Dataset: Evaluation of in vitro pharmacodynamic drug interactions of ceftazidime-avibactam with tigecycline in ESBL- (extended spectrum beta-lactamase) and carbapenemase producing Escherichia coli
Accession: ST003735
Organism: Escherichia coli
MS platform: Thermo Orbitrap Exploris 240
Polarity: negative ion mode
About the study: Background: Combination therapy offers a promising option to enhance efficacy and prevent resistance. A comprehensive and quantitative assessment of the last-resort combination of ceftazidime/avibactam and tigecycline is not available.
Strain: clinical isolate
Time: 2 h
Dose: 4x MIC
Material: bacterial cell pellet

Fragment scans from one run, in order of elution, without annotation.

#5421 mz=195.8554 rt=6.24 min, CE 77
mz:61.9884 ab:100

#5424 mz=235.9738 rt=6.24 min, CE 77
mz:59.0139 ab:100
mz:154.0578 ab:23
mz:176.4539 ab:9
mz:106.2714 ab:8
mz:112.7985 ab:7
mz:134.2513 ab:7
mz:64.4482 ab:7
mz:70.1781 ab:6

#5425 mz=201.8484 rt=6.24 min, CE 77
mz:61.9885 ab:100
mz:59.0139 ab:69
mz:60.0173 ab:5
mz:50.2536 ab:5

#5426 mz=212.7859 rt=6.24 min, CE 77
mz:78.9189 ab:100
mz:212.7865 ab:24
mz:50.0002 ab:5

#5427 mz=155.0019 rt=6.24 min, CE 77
mz:48.9990 ab:100
mz:75.1722 ab:98
mz:84.8279 ab:88
mz:43.9000 ab:85
mz:59.0048 ab:81
mz:69.6297 ab:77
mz:61.5994 ab:73

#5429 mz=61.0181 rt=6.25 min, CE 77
mz:61.0181 ab:100

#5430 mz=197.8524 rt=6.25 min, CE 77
mz:61.9884 ab:100
mz:45.9936 ab:4

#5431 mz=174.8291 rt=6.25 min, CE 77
mz:174.8286 ab:100
mz:59.0138 ab:4
mz:86.2609 ab:3
mz:159.5518 ab:3

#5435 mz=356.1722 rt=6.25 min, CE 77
mz:78.7992 ab:100
mz:109.4046 ab:98
mz:57.9229 ab:81

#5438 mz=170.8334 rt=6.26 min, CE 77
mz:170.8335 ab:100
mz:171.1402 ab:2
mz:170.8961 ab:1
mz:171.1025 ab:1

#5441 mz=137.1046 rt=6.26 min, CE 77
mz:137.1048 ab:100
mz:94.9813 ab:4
mz:42.0557 ab:3
mz:114.0881 ab:3

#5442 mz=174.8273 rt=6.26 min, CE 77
mz:174.8287 ab:100
mz:66.0303 ab:4
mz:68.9015 ab:4
mz:173.1118 ab:3

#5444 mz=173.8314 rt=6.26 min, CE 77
mz:173.8320 ab:100
mz:41.0022 ab:29
mz:90.9428 ab:29
mz:42.0348 ab:27

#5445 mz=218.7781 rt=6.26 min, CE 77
mz:80.9169 ab:100
mz:78.9189 ab:43
mz:218.7783 ab:38

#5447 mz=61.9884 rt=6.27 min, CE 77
mz:61.9885 ab:100
mz:45.9935 ab:6

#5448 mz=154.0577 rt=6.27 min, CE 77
mz:47.9995 ab:100

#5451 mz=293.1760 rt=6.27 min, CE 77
mz:221.1548 ab:100
mz:236.1057 ab:57
mz:220.1469 ab:46
mz:192.1168 ab:10
mz:71.0141 ab:5
mz:221.1818 ab:5
mz:193.1614 ab:5
mz:169.9206 ab:5

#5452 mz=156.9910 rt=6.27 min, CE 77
mz:59.0139 ab:100
mz:62.0169 ab:6
mz:94.1281 ab:6
mz:130.0543 ab:5

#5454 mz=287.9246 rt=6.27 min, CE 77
mz:251.9475 ab:100
mz:59.0142 ab:33
mz:154.0590 ab:28
mz:140.7887 ab:18
mz:67.3223 ab:14

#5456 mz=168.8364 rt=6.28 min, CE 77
mz:168.8366 ab:100
mz:89.4168 ab:2
mz:58.9791 ab:2
mz:119.4555 ab:2

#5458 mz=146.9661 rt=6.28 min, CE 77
mz:61.9885 ab:100

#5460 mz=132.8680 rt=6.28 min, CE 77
mz:132.8681 ab:100
mz:80.3286 ab:3

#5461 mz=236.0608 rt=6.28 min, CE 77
mz:59.0139 ab:100
mz:154.0579 ab:45
mz:192.1143 ab:9
mz:79.8843 ab:8
mz:141.0278 ab:8
mz:116.0538 ab:7

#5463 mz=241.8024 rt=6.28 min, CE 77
mz:61.9884 ab:100
mz:72.8826 ab:6
mz:107.0537 ab:6

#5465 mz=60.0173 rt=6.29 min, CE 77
mz:60.0173 ab:100

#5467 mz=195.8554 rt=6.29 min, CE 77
mz:61.9884 ab:100
mz:45.9935 ab:6

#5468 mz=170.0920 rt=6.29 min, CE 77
mz:153.0655 ab:100
mz:170.0928 ab:32
mz:72.0093 ab:27

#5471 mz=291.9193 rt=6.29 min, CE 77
mz:255.9434 ab:100
mz:253.9456 ab:81
mz:154.0575 ab:77
mz:55.9328 ab:32
mz:100.8889 ab:32
mz:131.0994 ab:30
mz:128.0204 ab:27

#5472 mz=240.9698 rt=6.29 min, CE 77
mz:59.0139 ab:100
mz:61.9887 ab:17
mz:93.9345 ab:13
mz:105.9818 ab:11

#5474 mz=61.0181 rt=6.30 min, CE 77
mz:61.0182 ab:100

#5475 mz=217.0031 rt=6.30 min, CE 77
mz:59.0139 ab:100
mz:80.9170 ab:93
mz:78.9190 ab:59
mz:174.9928 ab:26
mz:217.0041 ab:9

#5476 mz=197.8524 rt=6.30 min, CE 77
mz:61.9885 ab:100
mz:45.9935 ab:4

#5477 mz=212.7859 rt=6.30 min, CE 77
mz:78.9190 ab:100
mz:212.7859 ab:28

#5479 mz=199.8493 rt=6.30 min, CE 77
mz:61.9884 ab:100
mz:45.9936 ab:5

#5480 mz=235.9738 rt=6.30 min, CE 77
mz:59.0139 ab:100
mz:154.0576 ab:49
mz:111.0530 ab:10
mz:65.9578 ab:8

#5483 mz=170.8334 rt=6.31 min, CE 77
mz:170.8336 ab:100
mz:64.6808 ab:1
mz:111.9538 ab:1

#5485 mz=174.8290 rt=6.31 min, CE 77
mz:174.8287 ab:100
mz:72.9785 ab:5
mz:103.8498 ab:4

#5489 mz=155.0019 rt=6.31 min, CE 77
mz:48.9990 ab:100
mz:77.3499 ab:47
mz:64.5966 ab:41
mz:67.4154 ab:40

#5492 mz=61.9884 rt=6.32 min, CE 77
mz:61.9885 ab:100
mz:45.9935 ab:7

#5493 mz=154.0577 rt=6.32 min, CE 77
mz:47.9995 ab:100

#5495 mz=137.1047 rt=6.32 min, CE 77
mz:137.1048 ab:100
mz:45.9313 ab:3

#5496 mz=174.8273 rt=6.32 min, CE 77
mz:174.8286 ab:100
mz:101.9292 ab:4
mz:65.0888 ab:3

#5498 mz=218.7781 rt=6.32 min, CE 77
mz:80.9169 ab:100
mz:218.7790 ab:42
mz:78.9191 ab:36
mz:66.9381 ab:6

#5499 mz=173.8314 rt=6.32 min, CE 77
mz:173.8321 ab:100
mz:54.2895 ab:25
mz:42.1749 ab:24
mz:47.7654 ab:24
mz:127.5943 ab:23
mz:55.4295 ab:23

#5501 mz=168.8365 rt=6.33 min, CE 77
mz:168.8365 ab:100
mz:56.1472 ab:1
mz:57.4710 ab:1
mz:42.0879 ab:1
mz:72.6270 ab:1
mz:55.4127 ab:1
mz:103.2946 ab:1
mz:115.9803 ab:1
mz:101.0181 ab:1
mz:53.8214 ab:1

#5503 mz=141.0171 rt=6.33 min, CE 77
mz:59.0139 ab:100

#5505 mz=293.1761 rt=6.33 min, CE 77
mz:221.1550 ab:100
mz:236.1056 ab:53
mz:220.1472 ab:50
mz:192.1163 ab:9
mz:71.0142 ab:5
mz:229.1754 ab:4

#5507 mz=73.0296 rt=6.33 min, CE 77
mz:73.0296 ab:100
mz:47.2874 ab:5

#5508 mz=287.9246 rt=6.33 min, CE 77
mz:251.9486 ab:100
mz:154.0584 ab:34
mz:172.9050 ab:27
mz:59.0139 ab:21

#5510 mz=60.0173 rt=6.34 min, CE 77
mz:60.0173 ab:100

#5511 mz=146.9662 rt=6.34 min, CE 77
mz:61.9884 ab:100
mz:45.9936 ab:5

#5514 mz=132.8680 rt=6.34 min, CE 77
mz:132.8681 ab:100
mz:121.8668 ab:2
mz:44.5115 ab:2
mz:70.0768 ab:2
mz:64.8604 ab:2
mz:49.3157 ab:2
mz:45.6462 ab:2

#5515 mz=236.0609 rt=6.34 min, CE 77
mz:59.0139 ab:100
mz:154.0583 ab:28
mz:154.9634 ab:9
mz:51.9427 ab:8

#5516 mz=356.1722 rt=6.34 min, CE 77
mz:95.1183 ab:100
mz:147.8205 ab:75
mz:61.9884 ab:72
mz:74.8975 ab:72
mz:91.8819 ab:69

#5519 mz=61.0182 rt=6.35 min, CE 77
mz:61.0182 ab:100

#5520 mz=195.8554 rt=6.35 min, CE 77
mz:61.9885 ab:100
mz:45.9935 ab:4
mz:195.8563 ab:4

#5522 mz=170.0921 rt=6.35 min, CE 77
mz:153.0647 ab:100
mz:170.0917 ab:61
mz:72.0094 ab:38
mz:52.5516 ab:27
mz:53.6117 ab:21
mz:80.6189 ab:20

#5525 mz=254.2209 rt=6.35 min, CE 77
mz:254.2206 ab:100
mz:69.5753 ab:13
mz:71.8393 ab:11
mz:57.1209 ab:11
mz:97.1132 ab:11
mz:236.2827 ab:10

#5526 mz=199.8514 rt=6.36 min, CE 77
mz:61.9885 ab:100

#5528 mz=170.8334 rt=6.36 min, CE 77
mz:170.8335 ab:100
mz:171.1032 ab:1

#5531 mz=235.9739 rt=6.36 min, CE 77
mz:59.0140 ab:100
mz:154.0578 ab:29
mz:99.8620 ab:10
mz:203.2264 ab:10

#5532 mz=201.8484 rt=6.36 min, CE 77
mz:61.9884 ab:100
mz:59.0140 ab:84
mz:60.0172 ab:9
mz:89.9158 ab:5

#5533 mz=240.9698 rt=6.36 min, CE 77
mz:59.0139 ab:100
mz:51.3099 ab:13
mz:133.9827 ab:12

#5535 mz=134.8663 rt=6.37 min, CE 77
mz:134.8656 ab:100
mz:99.9265 ab:5

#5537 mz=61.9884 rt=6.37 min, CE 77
mz:61.9885 ab:100
mz:45.9935 ab:7

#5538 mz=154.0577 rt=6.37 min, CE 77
mz:47.9995 ab:100

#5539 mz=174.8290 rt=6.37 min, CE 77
mz:174.8287 ab:100
mz:73.1125 ab:3
mz:49.8870 ab:3
mz:45.5126 ab:3

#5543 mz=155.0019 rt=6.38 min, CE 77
mz:48.9988 ab:100
mz:43.2536 ab:98
mz:47.0546 ab:91
mz:103.2621 ab:83
mz:80.3708 ab:83

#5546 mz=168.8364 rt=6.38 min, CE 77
mz:168.8365 ab:100
mz:65.2850 ab:1
mz:126.0966 ab:1

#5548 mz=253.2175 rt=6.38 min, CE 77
mz:253.2175 ab:100
mz:209.1554 ab:3

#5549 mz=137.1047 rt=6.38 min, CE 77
mz:137.1048 ab:100
mz:106.9899 ab:4

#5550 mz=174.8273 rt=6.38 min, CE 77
mz:174.8287 ab:100
mz:91.4697 ab:3
mz:106.5305 ab:3
mz:122.0788 ab:3
mz:47.4381 ab:3

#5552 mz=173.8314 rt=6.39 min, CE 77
mz:173.8317 ab:100
mz:152.0291 ab:25
mz:76.6883 ab:23
mz:71.7458 ab:23
mz:169.3156 ab:21
mz:60.5296 ab:20

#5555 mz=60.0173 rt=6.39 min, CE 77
mz:60.0173 ab:100

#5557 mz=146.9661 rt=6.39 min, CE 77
mz:61.9885 ab:100
mz:45.9935 ab:5

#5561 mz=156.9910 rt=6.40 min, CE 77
mz:59.0139 ab:100
mz:67.9513 ab:6
mz:54.0149 ab:6

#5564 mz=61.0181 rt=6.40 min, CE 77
mz:61.0182 ab:100

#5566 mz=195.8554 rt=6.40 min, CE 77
mz:61.9885 ab:100

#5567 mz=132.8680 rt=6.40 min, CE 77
mz:132.8680 ab:100
mz:59.4209 ab:2
mz:51.0092 ab:2
mz:64.4840 ab:2
mz:58.3325 ab:2

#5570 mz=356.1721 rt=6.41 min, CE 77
mz:61.9885 ab:100
mz:170.6414 ab:88
mz:60.9514 ab:76
mz:55.2606 ab:75
mz:56.0932 ab:67
mz:148.3822 ab:65
mz:96.7950 ab:63

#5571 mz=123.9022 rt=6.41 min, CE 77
mz:123.9023 ab:100
mz:52.0729 ab:7
mz:80.5815 ab:7
mz:43.8408 ab:6
mz:40.3080 ab:6
mz:86.6046 ab:6

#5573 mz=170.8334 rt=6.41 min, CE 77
mz:170.8335 ab:100
mz:68.9021 ab:1

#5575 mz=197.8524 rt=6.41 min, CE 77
mz:61.9885 ab:100

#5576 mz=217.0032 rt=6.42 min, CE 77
mz:59.0139 ab:100
mz:174.9927 ab:30
mz:217.0020 ab:6

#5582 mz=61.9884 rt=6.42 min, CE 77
mz:61.9885 ab:100
mz:45.9935 ab:7

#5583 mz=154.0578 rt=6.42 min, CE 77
mz:47.9995 ab:100
mz:154.0586 ab:4

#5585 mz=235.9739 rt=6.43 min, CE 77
mz:59.0140 ab:100
mz:154.0575 ab:28
mz:95.1312 ab:14
mz:62.0581 ab:8

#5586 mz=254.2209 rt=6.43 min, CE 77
mz:254.2207 ab:100
mz:68.7460 ab:13
mz:72.9431 ab:12
mz:125.9646 ab:11
mz:71.8298 ab:11

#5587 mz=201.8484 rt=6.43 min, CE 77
mz:61.9884 ab:100
mz:59.0139 ab:88
mz:60.0173 ab:11
mz:51.2516 ab:7
mz:153.6305 ab:7
mz:133.4947 ab:6
mz:102.5599 ab:6
mz:45.3488 ab:6

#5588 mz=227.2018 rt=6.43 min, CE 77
mz:227.2018 ab:100
mz:70.8660 ab:14

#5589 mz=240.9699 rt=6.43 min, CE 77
mz:59.0139 ab:100
mz:53.1585 ab:13
mz:128.7058 ab:12
mz:113.6171 ab:10

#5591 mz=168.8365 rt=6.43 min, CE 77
mz:168.8365 ab:100
mz:57.8410 ab:1
mz:98.5122 ab:1
mz:95.9939 ab:1

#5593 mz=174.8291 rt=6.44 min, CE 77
mz:174.8286 ab:100
mz:120.1258 ab:5
mz:49.3320 ab:4
mz:120.4396 ab:4
mz:50.5992 ab:4
mz:58.3391 ab:3
mz:56.8060 ab:3
mz:41.7785 ab:3
mz:69.1412 ab:3

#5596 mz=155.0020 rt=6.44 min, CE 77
mz:129.8537 ab:100
mz:51.0694 ab:94
mz:113.1059 ab:92
mz:43.4926 ab:82

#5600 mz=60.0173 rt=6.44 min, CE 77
mz:60.0173 ab:100

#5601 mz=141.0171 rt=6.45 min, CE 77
mz:59.0139 ab:100

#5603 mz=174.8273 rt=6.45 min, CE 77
mz:174.8287 ab:100
mz:40.4035 ab:2

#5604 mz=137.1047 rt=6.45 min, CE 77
mz:137.1049 ab:100
mz:65.0977 ab:3

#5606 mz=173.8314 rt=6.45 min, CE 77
mz:173.8326 ab:100
mz:46.9778 ab:18
mz:171.1934 ab:18
mz:40.0011 ab:17
mz:84.9191 ab:17
mz:47.9679 ab:16

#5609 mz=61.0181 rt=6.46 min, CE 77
mz:61.0182 ab:100

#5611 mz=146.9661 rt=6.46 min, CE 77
mz:61.9885 ab:100
mz:45.9936 ab:4

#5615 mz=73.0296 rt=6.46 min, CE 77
mz:73.0297 ab:100
mz:42.2928 ab:4

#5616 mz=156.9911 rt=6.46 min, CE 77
mz:59.0139 ab:100
mz:91.0427 ab:6
mz:125.3909 ab:6
mz:54.2338 ab:6

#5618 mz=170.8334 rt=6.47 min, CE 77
mz:170.8335 ab:100

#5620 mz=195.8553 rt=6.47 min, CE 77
mz:61.9885 ab:100
mz:45.9935 ab:4
mz:195.8557 ab:4

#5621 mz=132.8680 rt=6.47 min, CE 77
mz:132.8680 ab:100
mz:52.8828 ab:3
mz:42.0202 ab:2
mz:105.6034 ab:2
mz:87.9168 ab:2
mz:55.4959 ab:2

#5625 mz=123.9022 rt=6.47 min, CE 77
mz:123.9023 ab:100
mz:94.0298 ab:11
mz:94.7009 ab:8
mz:44.2203 ab:8
mz:44.5414 ab:7
mz:114.8289 ab:7
mz:40.7994 ab:7

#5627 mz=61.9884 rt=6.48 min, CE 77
mz:61.9885 ab:100
mz:45.9935 ab:7

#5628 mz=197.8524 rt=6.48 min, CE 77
mz:61.9885 ab:100
mz:45.9936 ab:6

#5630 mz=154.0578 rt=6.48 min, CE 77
mz:47.9995 ab:100

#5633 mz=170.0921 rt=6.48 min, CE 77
mz:153.0658 ab:100
mz:134.8658 ab:79
mz:170.0923 ab:61
mz:72.0094 ab:53

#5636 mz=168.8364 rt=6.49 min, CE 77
mz:168.8365 ab:100
mz:81.5390 ab:1
mz:47.5569 ab:1
mz:95.5090 ab:1
mz:45.2198 ab:1
mz:74.9587 ab:1
mz:46.7028 ab:1

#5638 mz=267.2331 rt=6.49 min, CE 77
mz:267.2331 ab:100
mz:100.0780 ab:4

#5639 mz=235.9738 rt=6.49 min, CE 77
mz:59.0139 ab:100
mz:68.6414 ab:9
mz:88.0327 ab:9
mz:71.7011 ab:9
mz:70.0267 ab:8

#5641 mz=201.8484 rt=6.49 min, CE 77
mz:61.9885 ab:100
mz:59.0139 ab:83
mz:60.0173 ab:11
mz:45.9935 ab:5

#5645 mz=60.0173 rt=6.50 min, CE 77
mz:60.0173 ab:100

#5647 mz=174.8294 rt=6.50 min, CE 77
mz:174.8285 ab:100
mz:89.7566 ab:2
mz:42.9963 ab:2
mz:85.1270 ab:2
mz:48.2894 ab:2

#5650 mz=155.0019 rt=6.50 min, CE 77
mz:44.4411 ab:100
mz:111.8342 ab:98
mz:49.1283 ab:97
